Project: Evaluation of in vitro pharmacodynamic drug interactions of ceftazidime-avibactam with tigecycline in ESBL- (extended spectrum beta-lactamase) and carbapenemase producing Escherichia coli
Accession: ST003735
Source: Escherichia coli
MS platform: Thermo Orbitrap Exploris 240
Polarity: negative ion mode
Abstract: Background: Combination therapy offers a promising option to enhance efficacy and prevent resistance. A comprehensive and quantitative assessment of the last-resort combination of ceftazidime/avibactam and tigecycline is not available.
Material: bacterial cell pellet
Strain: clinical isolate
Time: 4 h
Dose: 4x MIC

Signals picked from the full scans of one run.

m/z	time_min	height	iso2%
285.2073	0.88	1.3e5	-
201.0771	0.88	1.2e5	-
257.1760	0.88	1.1e5	-
115.0402	0.88	1.1e5	-
136.8633	0.88	1.1e5	-
229.1082	0.88	9.8e4	-
143.1079	0.89	1.9e6	-
209.1549	0.89	1.2e6	-
213.1498	0.89	1.0e6	-
632.2969	0.89	7.1e5	-
604.2657	0.89	5.7e5	-
421.7535	0.89	5.2e5	-
155.1079	0.89	5.2e5	-
199.1342	0.89	4.9e5	-
435.2524	0.89	4.8e5	-
187.1342	0.89	4.6e5	-
228.1243	0.89	4.5e5	-
500.6577	0.89	3.6e5	-
315.1816	0.89	3.5e5	-
433.7526	0.89	3.3e5	-
215.1654	0.89	3.3e5	-
329.2338	0.89	3.3e5	-
315.6450	0.89	2.8e5	-
261.1345	0.89	2.7e5	-
427.7527	0.89	2.2e5	-
450.7593	0.89	2.2e5	-
201.1498	0.89	2.1e5	-
514.6729	0.89	2.1e5	-
266.0744	0.89	2.0e5	-
183.1028	0.89	1.8e5	-
341.1610	0.89	1.6e5	-
407.7368	0.89	1.6e5	-
135.8950	0.89	1.5e5	-
187.0978	0.89	1.5e5	-
287.2229	0.89	1.3e5	-
141.0923	0.89	1.2e5	-
523.2683	0.89	1.1e5	-
419.7371	0.89	1.1e5	-
357.2288	0.89	9.7e4	-
431.2293	0.89	9.5e4	-
167.1079	0.89	9.3e4	-
275.1403	0.90	1.8e6	-
420.7449	0.90	1.3e6	-
277.1229	0.90	1.1e6	-
309.1247	0.90	1.1e6	-
259.1089	0.90	9.6e5	-
249.1134	0.90	7.7e5	-
434.7604	0.90	7.5e5	-
177.0923	0.90	6.5e5	-
171.1029	0.90	6.4e5	-
710.4246	0.90	5.8e5	-
842.4945	0.90	5.6e5	-
169.0985	0.90	5.4e5	-
355.1107	0.90	4.8e5	-
844.5104	0.90	4.7e5	-
420.2432	0.90	3.9e5	-
185.1185	0.90	3.7e5	-
299.1615	0.90	3.2e5	-
173.1185	0.90	3.1e5	-
606.2820	0.90	3.0e5	-
409.2366	0.90	2.9e5	-
351.1857	0.90	2.8e5	-
201.1135	0.90	2.6e5	-
251.0594	0.90	2.4e5	-
186.1137	0.90	2.1e5	-
437.2500	0.90	2.0e5	-
449.2496	0.90	1.9e5	-
343.2132	0.90	1.8e5	-
447.7680	0.90	1.7e5	-
156.1032	0.90	1.4e5	-
871.5296	0.90	1.3e5	-
357.1074	0.90	1.3e5	-
407.2207	0.90	1.3e5	-
382.1296	0.90	1.3e5	-
327.2180	0.90	1.1e5	-
356.2560	0.90	1.0e5	-
201.0257	0.91	4.0e5	-
200.0930	0.91	3.7e5	-
133.9919	0.91	2.0e5	-
191.0199	0.91	1.1e5	-
868.5102	0.91	1.0e5	-
436.2419	0.92	3.2e5	-
306.0768	0.92	2.8e5	-
217.0032	0.92	1.7e5	-
134.8663	0.93	1.6e5	-
200.9996	0.93	1.6e5	-
166.9840	0.93	1.3e5	-
220.9712	0.93	1.0e5	-
171.8320	0.94	1.4e5	-
285.1458	0.95	2.5e5	-
424.1651	0.95	2.3e5	45
388.1886	0.95	1.6e5	-
319.1299	0.95	1.1e5	-
303.1386	0.95	1.0e5	-
425.2775	0.95	9.7e4	-
141.0171	0.96	1.4e6	-
313.0997	0.96	1.2e6	33
408.1372	0.96	8.1e5	36
417.1997	0.96	8.0e5	-
372.1605	0.96	7.8e5	-
277.1559	0.96	6.3e5	-
374.1728	0.96	5.6e5	-
271.1665	0.96	4.9e5	-
410.1495	0.96	4.7e5	-
165.0229	0.96	4.2e5	-
439.2931	0.96	4.1e5	-
405.2362	0.96	3.5e5	-
334.1777	0.96	2.0e5	-
475.2697	0.96	1.9e5	-
287.1251	0.96	1.8e5	-
343.1766	0.96	1.8e5	-
412.1466	0.96	1.6e5	-
257.1509	0.96	1.6e5	-
435.1560	0.96	1.5e5	-
392.2198	0.96	1.4e5	-
489.2722	0.96	1.3e5	-
328.2245	0.96	1.1e5	-
443.2881	0.96	1.0e5	-
173.0044	0.96	8.7e4	-
271.1301	0.96	8.6e4	-
403.1841	0.97	1.5e6	3
257.8193	0.97	2.1e5	-
255.8223	0.97	2.1e5	-
228.1607	0.97	1.2e5	-
197.8082	0.97	1.0e5	-
249.1359	0.98	1.2e6	-
285.1126	0.98	1.8e5	-
370.1546	0.98	1.3e5	-
437.1684	0.98	1.1e5	-
171.8319	0.99	1.5e5	-
277.0598	1.00	1.7e5	-
358.1449	1.00	1.5e5	-
394.1216	1.00	1.4e5	-
325.1197	1.00	1.4e5	-
73.0305	1.00	1.1e5	-
243.1716	1.01	1.8e6	-
314.2089	1.02	8.0e5	-
350.1858	1.02	3.4e5	33
210.9318	1.02	1.5e5	-
377.2049	1.02	1.2e5	-
437.2774	1.02	1.1e5	-
318.1496	1.02	8.8e4	-
208.9348	1.03	3.6e5	-
330.2039	1.03	3.3e5	-
263.1403	1.03	2.8e5	-
340.2246	1.03	1.5e5	-
250.9818	1.03	1.0e5	-
163.0403	1.03	9.0e4	-
286.9122	1.03	8.5e4	-
261.1281	1.04	1.6e5	-
127.0015	1.05	9.7e4	-
229.1559	1.11	8.5e5	-
158.9393	1.12	8.5e4	-
236.9530	1.15	3.0e5	-
195.9061	1.15	2.0e5	-
194.9061	1.16	1.5e6	-
215.0056	1.16	1.0e5	-
169.8338	1.17	4.7e5	-
171.8321	1.17	1.8e5	-
111.0201	1.22	1.5e6	-
146.9662	1.22	1.6e5	-
155.0020	1.24	1.3e6	-
131.0364	1.24	2.6e5	-
119.9472	1.24	9.8e4	-
92.9281	1.25	1.1e5	-
239.1267	1.26	2.1e5	-
328.1689	1.26	1.7e5	-
186.9739	1.26	1.1e5	-
330.9023	1.26	1.0e5	-
420.7451	1.26	9.9e4	-
172.9581	1.27	1.6e6	-
196.9945	1.27	7.6e5	-
154.9476	1.27	4.4e5	-
293.8913	1.27	2.3e5	-
173.9577	1.27	1.8e5	-
270.9770	1.27	1.4e5	-
246.9406	1.27	1.3e5	-
316.9282	1.27	1.2e5	-
253.1117	1.27	1.1e5	-
174.9550	1.27	1.0e5	-
434.7605	1.27	8.5e4	-
256.9613	1.28	2.0e6	9
292.8918	1.28	1.1e6	-
310.9024	1.28	9.5e5	-
179.0384	1.28	5.4e5	-
334.9389	1.28	4.3e5	15
292.9462	1.28	3.3e5	-
314.9282	1.28	2.9e5	-
234.9217	1.28	2.7e5	-
166.0546	1.28	2.6e5	-
257.9609	1.28	2.5e5	-
311.9019	1.28	2.1e5	-
280.9977	1.28	2.0e5	-
316.9825	1.28	1.9e5	-
338.9647	1.28	1.6e5	-
166.9840	1.28	1.3e5	-
434.8619	1.28	1.2e5	-
254.9612	1.28	1.0e5	-
119.0172	1.29	8.3e5	-
233.9245	1.29	3.8e5	-
